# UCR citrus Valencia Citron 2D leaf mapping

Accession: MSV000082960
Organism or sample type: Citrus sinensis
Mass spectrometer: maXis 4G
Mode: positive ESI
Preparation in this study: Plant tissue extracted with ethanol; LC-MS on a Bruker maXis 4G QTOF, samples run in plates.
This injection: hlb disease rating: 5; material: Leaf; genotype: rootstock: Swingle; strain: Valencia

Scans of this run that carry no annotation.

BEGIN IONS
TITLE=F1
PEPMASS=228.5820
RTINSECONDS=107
127.0314 408
159.0435 320
175.0351 672
185.0396 339
185.0938 352
187.0392 377
201.0529 314
213.0541 999
214.0649 320
227.0605 502
END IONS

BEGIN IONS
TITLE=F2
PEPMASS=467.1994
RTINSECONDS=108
151.0371 94
160.0734 199
176.0693 590
190.0855 118
218.1159 159
289.0511 104
380.1691 147
422.1808 177
465.2220 999
467.1949 565
END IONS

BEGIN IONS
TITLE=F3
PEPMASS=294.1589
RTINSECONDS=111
94.0687 14
122.0602 102
144.0824 13
146.0578 23
151.0857 48
173.0864 11
174.0554 15
202.0316 14
278.0874 11
294.1587 999
END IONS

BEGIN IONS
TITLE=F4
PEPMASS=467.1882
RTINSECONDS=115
161.1295 35
176.0651 26
183.0584 64
245.0620 57
289.0519 456
290.0548 40
306.1224 49
369.0849 33
423.2009 28
467.1877 999
END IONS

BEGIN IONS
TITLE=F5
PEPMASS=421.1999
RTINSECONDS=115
85.0273 106
124.0379 47
130.0865 41
176.0680 30
199.0945 182
200.0980 48
249.1119 61
250.0688 45
404.0946 52
421.1995 999
END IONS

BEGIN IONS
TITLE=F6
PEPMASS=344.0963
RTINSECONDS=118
91.0550 297
116.0702 145
134.0570 999
137.0551 93
143.0323 222
195.0657 190
241.0390 93
279.0808 138
325.0865 103
344.0950 259
END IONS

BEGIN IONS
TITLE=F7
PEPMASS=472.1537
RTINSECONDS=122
127.0321 194
215.0682 128
369.0900 608
370.0914 119
383.1057 351
411.0998 119
428.1649 566
429.1651 145
470.1705 194
472.1526 999
END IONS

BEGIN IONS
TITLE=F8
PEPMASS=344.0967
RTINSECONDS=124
116.0494 34
134.0592 999
135.0415 23
135.0614 47
180.0634 106
344.0972 194
END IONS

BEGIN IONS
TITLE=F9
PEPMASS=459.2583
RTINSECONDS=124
159.1169 566
161.1296 277
193.0495 218
201.1624 999
207.0473 575
219.1740 851
457.1653 232
457.2050 353
457.2479 336
459.2627 606
END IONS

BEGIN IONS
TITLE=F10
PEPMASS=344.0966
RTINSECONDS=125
134.0586 999
135.0430 71
135.0620 82
180.0650 137
186.1028 31
207.0656 24
216.1418 26
219.0182 22
324.2150 22
344.0968 220
END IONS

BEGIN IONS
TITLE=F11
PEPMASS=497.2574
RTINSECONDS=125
85.0299 344
95.0834 452
133.0463 943
151.1453 291
171.1363 455
179.0524 583
185.1549 636
193.0498 999
317.0933 344
332.1104 328
END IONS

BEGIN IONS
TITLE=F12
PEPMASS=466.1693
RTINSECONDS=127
173.0808 38
200.0695 173
218.0808 476
219.0854 51
306.1218 41
344.1113 165
362.1237 158
380.1327 325
381.1344 71
466.1700 999
END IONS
